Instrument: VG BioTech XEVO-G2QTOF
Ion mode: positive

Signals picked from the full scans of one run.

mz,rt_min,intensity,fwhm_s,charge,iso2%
156.964,13.29,3.9e2,7,-,-
154.966,13.29,3.2e2,7,-,-
160.966,13.29,1.4e2,4,-,-
187.957,13.29,1.4e2,6,-,-
96.956,13.30,1.7e2,7,-,-
195.992,13.30,1.5e2,7,-,-
126.951,13.30,1.5e2,6,-,-
145.927,13.31,2.2e2,8,-,-
275.886,13.31,1.7e2,8,-,-
287.889,13.31,1.1e2,9,-,-
186.977,13.34,2.1e2,9,-,-
184.983,13.35,3.8e2,12,-,-
258.882,13.35,2.8e2,14,-,-
131.968,13.36,1.4e2,9,-,-
149.930,13.36,1.2e2,7,-,-
143.954,13.37,2.3e2,3,-,-
143.963,13.37,2.0e2,7,-,-
131.971,13.37,1.6e2,6,-,-
199.982,13.38,2.0e2,4,-,-
275.880,13.38,1.6e2,4,-,-
303.881,13.38,1.2e2,3,-,-
184.956,13.39,1.3e2,7,-,-
159.965,13.40,4.5e2,5,-,-
156.966,13.40,3.4e2,9,-,-
186.980,13.40,2.8e2,4,-,-
241.886,13.40,2.1e2,6,-,-
276.894,13.40,2.0e2,3,-,-
114.974,13.40,1.8e2,4,-,-
200.970,13.40,1.2e2,3,-,-
210.924,13.40,1.1e2,5,-,-
139.987,13.41,1.2e2,7,-,-
202.947,13.41,1.2e2,5,-,-
208.942,13.41,1.1e2,10,-,-
182.962,13.42,3.5e2,9,-,-
107.947,13.42,1.8e2,4,-,-
137.966,13.42,1.6e2,3,-,-
195.996,13.42,1.2e2,2,-,-
156.963,13.44,2.9e2,7,-,-
161.974,13.44,1.4e2,5,-,-
223.993,13.44,1.1e2,5,-,-
163.941,13.47,4.9e2,6,-,-
154.967,13.48,2.4e2,4,-,-
140.996,13.48,1.6e2,4,-,-
303.886,13.48,1.6e2,5,-,-
159.961,13.49,3.3e2,2,-,-
202.955,13.49,1.4e2,5,-,-
136.950,13.50,1.9e2,4,-,-
147.928,13.50,1.3e2,8,-,-
112.958,13.50,1.1e2,4,-,-
241.885,13.51,2.6e2,4,-,-
153.128,13.51,1.4e2,14,-,-
139.986,13.52,1.3e2,2,-,-
142.960,13.52,4.4e2,17,-,-
169.979,13.52,1.9e2,2,-,-
131.928,13.52,1.4e2,3,-,-
145.931,13.53,2.5e2,11,-,-
112.954,13.53,1.2e2,10,-,-
172.975,13.53,1.2e2,4,-,-
145.954,13.54,2.4e2,2,-,-
114.968,13.54,1.6e2,9,-,-
275.891,13.54,1.2e2,6,-,-
163.940,13.55,5.2e2,11,-,-
89.940,13.55,1.7e2,3,-,-
193.932,13.55,1.4e2,2,-,-
200.972,13.56,1.1e2,3,-,-
131.967,13.56,2.0e2,5,-,-
287.889,13.56,1.3e2,2,-,-
97.969,13.57,4.0e2,10,-,-
202.951,13.57,2.0e2,3,-,-
169.974,13.58,2.1e2,5,-,-
184.985,13.58,4.8e2,8,-,-
154.962,13.59,1.6e2,4,-,-
199.987,13.59,1.2e2,3,-,-
171.989,13.59,1.2e2,5,-,-
276.890,13.59,1.2e2,3,-,-
112.956,13.61,1.2e2,3,-,-
133.949,13.61,1.1e2,6,-,-
146.936,13.62,2.9e2,8,-,-
171.995,13.62,1.5e2,3,-,-
131.928,13.62,1.5e2,5,-,-
89.940,13.62,1.4e2,4,-,-
156.960,13.62,1.4e2,8,-,-
154.969,13.63,1.9e2,2,-,-
161.965,13.63,1.8e2,4,-,-
161.969,13.64,2.2e2,5,-,-
114.971,13.64,1.1e2,5,-,-
145.929,13.65,4.2e2,3,-,-
164.945,13.65,1.8e2,4,-,-
193.927,13.65,1.5e2,5,-,-
107.949,13.65,2.7e2,10,-,-
131.969,13.65,1.7e2,1,-,-
159.970,13.66,4.9e2,2,-,-
116.946,13.66,1.2e2,3,-,-
145.956,13.67,2.9e2,3,-,-
246.864,13.67,1.6e2,3,-,-
183.961,13.67,1.1e2,3,-,-
128.967,13.68,1.1e2,3,-,-
275.888,13.69,1.3e2,1,-,-
142.960,13.69,5.4e2,12,-,-
164.944,13.69,2.6e2,2,-,-
186.981,13.69,1.7e2,5,-,-
183.985,13.69,1.6e2,3,-,-
154.991,13.70,1.5e2,6,-,-
182.960,13.71,2.4e2,2,-,-
146.939,13.71,3.6e2,6,-,-
241.889,13.71,1.6e2,2,-,-
184.983,13.72,2.8e2,3,-,-
156.966,13.72,1.8e2,5,-,-
147.930,13.72,1.4e2,2,-,-
116.945,13.72,1.1e2,6,-,-
258.881,13.73,1.4e2,4,-,-
114.970,13.73,1.4e2,3,-,-
117.933,13.73,3.8e2,8,-,-
182.962,13.73,3.0e2,2,-,-
154.968,13.73,2.2e2,4,-,-
161.970,13.73,1.8e2,4,-,-
107.951,13.74,3.1e2,4,-,-
159.961,13.74,2.5e2,3,-,-
184.989,13.77,2.0e2,5,-,-
187.962,13.77,2.2e2,7,-,-
186.986,13.78,1.2e2,2,-,-
140.994,13.79,1.9e2,1,-,-
172.974,13.79,1.2e2,5,-,-
154.966,13.81,2.3e2,2,-,-
235.869,13.81,1.5e2,3,-,-
145.930,13.82,2.7e2,7,-,-
184.982,13.82,2.4e2,3,-,-
116.949,13.82,1.3e2,1,-,-
246.859,13.82,1.1e2,2,-,-
156.965,13.84,1.6e2,3,-,-
186.984,13.84,1.3e2,3,-,-
116.946,13.86,1.6e2,2,-,-
246.868,13.86,1.2e2,2,-,-
96.961,13.86,2.1e2,2,-,-
187.965,13.86,2.0e2,3,-,-
142.963,13.87,3.5e2,3,-,-
136.953,13.87,3.6e2,19,-,-
172.973,13.88,1.2e2,6,-,-
143.960,13.89,4.2e2,4,-,-
145.928,13.92,2.3e2,4,-,-
154.971,13.92,1.7e2,3,-,-
96.963,13.92,1.3e2,5,-,-
156.968,13.92,1.2e2,5,-,-
131.930,13.92,1.1e2,6,-,-
100.930,13.93,2.5e2,4,-,-
172.978,13.93,1.4e2,5,-,-
259.892,13.93,1.2e2,4,-,-
241.888,13.94,1.2e2,3,-,-
153.124,13.95,1.2e2,3,-,-
187.972,13.95,1.1e2,2,-,-
263.860,13.96,1.7e2,2,-,-
146.937,13.96,4.7e2,23,-,-
164.948,13.98,3.1e2,20,-,-
145.950,13.98,2.1e2,1,-,-
147.934,13.98,1.1e2,3,-,-
182.961,14.00,2.3e2,3,-,-
276.896,14.00,1.4e2,2,-,-
100.930,14.01,1.6e2,6,-,-
100.933,14.01,1.6e2,7,-,-
169.977,14.02,1.3e2,4,-,-
143.962,14.03,3.0e2,6,-,-
142.957,14.03,3.5e2,3,-,-
145.953,14.03,1.9e2,6,-,-
97.968,14.06,4.3e2,4,-,-
136.950,14.06,2.9e2,3,-,-
133.949,14.06,1.2e2,3,-,-
107.952,14.06,3.5e2,3,-,-
147.935,14.06,1.2e2,4,-,-
154.962,14.06,1.1e2,5,-,-
258.887,14.07,1.5e2,5,-,-
184.984,14.07,2.4e2,4,-,-
154.966,14.09,1.3e2,3,-,-
172.982,14.09,1.3e2,2,-,-
107.949,14.10,2.6e2,6,-,-
182.966,14.10,2.1e2,1,-,-
263.867,14.10,2.1e2,2,-,-
258.883,14.10,1.2e2,3,-,-
100.932,14.11,1.3e2,5,-,-
187.964,14.12,1.7e2,2,-,-
186.980,14.12,1.6e2,4,-,-
184.988,14.13,2.0e2,6,-,-
184.979,14.13,1.3e2,4,-,-
136.953,14.14,3.7e2,9,-,-
142.959,14.14,3.7e2,7,-,-
164.944,14.14,1.6e2,2,-,-
154.963,14.16,1.2e2,2,-,-
169.977,14.16,1.2e2,1,-,-
223.066,14.16,1.1e2,2,-,-
153.129,14.17,1.1e2,5,-,-
154.990,14.17,1.1e2,4,-,-
159.967,14.18,5.1e2,3,-,-
145.928,14.21,3.4e2,13,-,-
112.957,14.21,1.7e2,3,-,-
156.971,14.21,1.2e2,6,-,-
164.947,14.22,2.1e2,5,-,-
149.929,14.22,1.5e2,4,-,-
187.960,14.23,1.6e2,6,-,-
169.971,14.23,1.2e2,2,-,-
213.923,14.24,1.6e2,2,-,-
171.991,14.24,1.2e2,5,-,-
